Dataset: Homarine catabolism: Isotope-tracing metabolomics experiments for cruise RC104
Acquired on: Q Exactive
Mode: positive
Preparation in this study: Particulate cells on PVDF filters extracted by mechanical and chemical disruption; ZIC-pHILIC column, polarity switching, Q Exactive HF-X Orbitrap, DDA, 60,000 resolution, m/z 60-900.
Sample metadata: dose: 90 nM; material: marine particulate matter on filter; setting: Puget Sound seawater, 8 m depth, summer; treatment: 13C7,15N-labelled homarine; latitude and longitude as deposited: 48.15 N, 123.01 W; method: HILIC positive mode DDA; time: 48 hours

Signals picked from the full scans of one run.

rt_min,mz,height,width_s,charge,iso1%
5.23,109.051,1.4e4,31,-,-
5.23,83.066,1.3e4,14,-,-
5.26,84.058,3.4e4,9,-,-
5.26,112.051,1.7e4,106,-,-
5.26,136.091,1.4e4,23,-,-
5.26,255.097,1.2e4,24,-,-
5.26,135.978,1.2e4,14,-,-
5.26,220.061,8.8e3,17,-,-
5.26,190.050,8.7e3,26,-,-
5.26,473.396,7.6e3,17,-,-
5.28,189.098,3.4e4,30,-,-
5.28,140.075,2.7e4,21,-,-
5.28,243.137,2.5e4,27,-,-
5.28,118.123,1.1e4,23,-,-
5.28,177.088,1.0e4,26,-,-
5.28,102.128,9.8e3,49,-,-
5.28,213.146,8.6e3,192,-,-
5.30,231.084,2.2e4,23,-,-
5.30,189.104,1.7e4,28,-,-
5.30,374.193,1.2e4,26,-,-
5.30,115.050,1.2e4,24,-,-
5.30,215.088,1.1e4,10,-,-
5.30,83.056,1.1e4,12,-,-
5.33,104.107,1.4e4,24,-,-
5.33,126.091,7.6e3,40,-,-
5.35,176.128,7.6e3,12,-,-
5.38,209.103,3.2e4,28,-,-
5.40,129.066,3.5e4,38,-,-
5.40,208.918,1.6e4,43,-,-
5.43,332.185,1.3e4,84,-,-
5.43,217.107,7.7e3,62,-,-
5.45,230.059,8.2e3,27,-,-
5.47,116.107,1.8e4,33,-,-
5.47,83.047,7.9e3,110,-,-
5.47,400.887,7.6e3,16,-,-
5.50,84.058,4.9e4,7,-,-
5.52,123.941,2.6e4,60,-,-
5.55,184.042,1.5e4,33,-,-
5.55,296.045,8.9e3,21,-,-
5.57,192.944,3.4e4,65,-,-
